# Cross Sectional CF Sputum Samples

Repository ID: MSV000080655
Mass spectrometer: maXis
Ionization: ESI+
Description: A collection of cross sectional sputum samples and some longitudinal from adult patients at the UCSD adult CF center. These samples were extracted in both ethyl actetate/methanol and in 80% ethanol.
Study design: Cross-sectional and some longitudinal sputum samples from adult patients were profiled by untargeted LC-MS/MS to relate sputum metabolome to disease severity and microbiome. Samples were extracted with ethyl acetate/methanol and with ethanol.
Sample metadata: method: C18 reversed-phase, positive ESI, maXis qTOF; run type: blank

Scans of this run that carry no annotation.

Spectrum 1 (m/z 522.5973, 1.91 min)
522.5969(999)  184.0715(117)  337.1000(85)  341.3071(63)  116.0807(60)  313.1919(59)  150.0666(55)  270.3161(53)  308.2931(51)  222.9587(48)  295.9140(43)  238.8420(41)  299.0752(40)  466.4363(39)

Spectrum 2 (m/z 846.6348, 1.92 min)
184.0730(999)  844.6130(191)  782.5591(187)  787.5529(148)  146.9826(107)  221.0276(104)  782.6913(103)  785.5452(103)  733.5250(98)  183.1996(97)  90.9056(94)  788.5669(94)  808.0092(90)  86.0933(84)

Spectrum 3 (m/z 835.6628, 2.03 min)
184.0732(999)  651.5317(219)  653.5551(177)  776.5864(174)  697.5237(147)  835.6617(117)  768.5912(116)  340.0961(114)  162.9511(113)  777.5762(113)  371.2081(109)  705.4724(105)  577.5198(100)  764.5705(97)

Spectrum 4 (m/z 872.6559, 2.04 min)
184.0740(999)  872.6478(274)  813.5734(161)  212.9637(118)  529.3561(118)  261.0431(117)  147.1129(113)  599.5056(113)  185.0935(112)  125.0014(108)  768.5828(105)  137.1420(103)  814.5881(101)  526.0591(98)

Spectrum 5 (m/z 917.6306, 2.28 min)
917.6263(999)  914.6673(591)  796.5056(544)  351.1047(514)  782.5662(467)  747.5143(420)  312.1131(390)  426.1855(390)  481.2394(372)  243.1005(367)  862.4294(367)  184.0747(355)  594.3780(343)  763.5292(343)

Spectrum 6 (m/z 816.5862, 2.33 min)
184.0738(999)  816.5861(144)  633.5147(143)  185.0777(114)  757.5142(100)  146.9813(80)  746.5081(73)  758.5172(63)  759.5157(52)  264.2682(47)  265.3065(46)  634.5286(46)  85.1013(42)  283.9930(42)

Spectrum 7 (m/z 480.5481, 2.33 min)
480.5488(999)  242.2875(251)  128.0782(163)  265.2547(154)  213.9831(150)  339.2868(139)  89.0577(131)  225.0415(122)  333.1192(120)  117.0659(118)  123.0774(118)  177.1076(114)  337.1042(114)  270.3065(111)

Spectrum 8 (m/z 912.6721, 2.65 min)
351.1076(999)  407.1688(569)  481.2429(381)  390.1625(371)  184.0713(361)  537.3098(347)  305.0976(333)  425.1780(284)  746.5043(284)  464.2232(281)  371.2195(278)  352.1096(257)  283.9896(243)  309.2783(243)

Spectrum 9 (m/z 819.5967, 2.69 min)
184.0725(999)  819.5876(458)  816.5825(286)  758.5172(217)  757.5121(198)  146.9818(195)  817.5771(189)  185.0782(170)  634.5350(168)  764.5539(152)  705.4806(149)  762.5334(149)  128.1568(134)  370.1551(134)

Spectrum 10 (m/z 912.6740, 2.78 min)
351.1072(999)  425.1776(461)  426.1842(441)  408.1704(383)  352.1078(350)  390.1567(311)  407.1721(289)  746.5162(278)  361.1586(255)  481.2394(255)  425.2220(225)  192.1948(216)  105.1111(211)  261.1107(200)

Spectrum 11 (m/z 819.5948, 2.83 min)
184.0738(999)  819.5959(385)  817.5844(166)  146.9837(125)  753.5860(116)  816.6046(112)  341.2928(109)  323.0526(100)  164.0073(99)  632.5220(96)  747.5046(94)  184.0351(93)  203.1894(93)  339.2832(90)

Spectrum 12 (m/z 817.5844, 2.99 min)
184.0734(999)  185.0746(222)  817.5830(195)  746.5096(193)  146.9849(192)  313.0903(165)  314.0972(150)  164.9978(128)  758.5362(116)  550.5344(112)  111.1128(110)  359.2005(110)  757.5166(110)  675.5319(98)

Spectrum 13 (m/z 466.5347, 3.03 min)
466.5338(999)  271.3206(166)  226.1044(135)  340.0228(123)  193.0886(112)  352.1149(110)  135.0086(104)  282.3205(104)  299.1339(96)  147.9943(93)  167.1007(89)  307.1670(89)  133.0937(87)  171.1360(87)

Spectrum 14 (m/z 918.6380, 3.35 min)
918.6403(999)  747.5064(588)  746.5057(552)  480.7601(382)  504.8082(370)  573.0170(370)  263.1256(364)  311.1077(364)  770.5160(364)  392.0051(353)  259.0879(347)  852.5671(347)  190.1087(335)  244.0003(335)

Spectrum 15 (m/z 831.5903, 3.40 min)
184.0723(999)  831.5999(530)  355.0733(183)  772.5234(171)  299.0607(106)  359.0285(94)  185.0754(90)  265.1060(88)  434.9924(88)  282.0469(85)  416.0406(84)  283.0159(83)  299.0997(81)  748.5179(81)

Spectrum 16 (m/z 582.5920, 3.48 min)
282.2804(999)  299.3067(461)  281.2904(339)  283.2797(262)  538.5452(155)  162.0501(146)  135.0040(133)  281.0194(129)  300.3179(129)  555.4097(129)  437.1923(123)  579.4780(121)  322.8271(114)  266.8406(112)

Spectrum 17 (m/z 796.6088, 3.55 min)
184.0744(999)  794.6005(127)  796.6091(122)  97.8630(113)  459.2530(113)  613.5573(112)  118.0577(94)  387.2971(92)  655.5797(87)  107.9694(86)  164.0139(86)  676.4507(85)  195.0036(84)  450.3589(82)

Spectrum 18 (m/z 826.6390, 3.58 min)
184.0735(999)  325.0902(639)  381.1538(545)  307.0816(520)  279.0885(191)  755.5629(179)  235.1000(177)  707.4991(171)  772.5160(164)  245.2847(160)  151.0792(152)  335.1509(152)  280.0842(142)  184.8936(138)

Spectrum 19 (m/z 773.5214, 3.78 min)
184.0729(999)  773.5243(191)  185.0800(115)  120.9676(114)  731.4922(112)  635.5483(88)  164.0083(79)  633.5331(69)  170.7926(68)  613.5822(65)  287.2142(63)  201.1680(62)  733.5112(61)  326.2033(60)

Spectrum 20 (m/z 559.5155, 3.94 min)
559.5181(999)  226.9510(118)  116.0530(92)  165.0871(92)  557.3555(92)  246.9560(89)  293.1203(85)  80.9626(83)  274.9279(82)  139.0904(80)  184.9745(79)  369.2269(79)  492.8740(79)  272.9680(77)

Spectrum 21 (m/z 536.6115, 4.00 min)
282.2769(999)  536.6116(570)  283.2803(429)  299.3102(252)  281.2972(150)  286.3062(144)  203.1326(142)  257.2833(137)  368.2384(137)  476.2552(129)  494.5217(127)  233.0743(125)  324.3649(125)  243.8497(117)

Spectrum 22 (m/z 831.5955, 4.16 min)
831.5938(999)  184.0732(147)  279.0858(126)  285.0978(115)  381.1513(112)  772.5226(110)  317.1305(92)  382.1631(82)  719.4829(82)  772.6083(81)  286.1107(79)  263.0964(78)  290.1436(76)  146.9803(68)
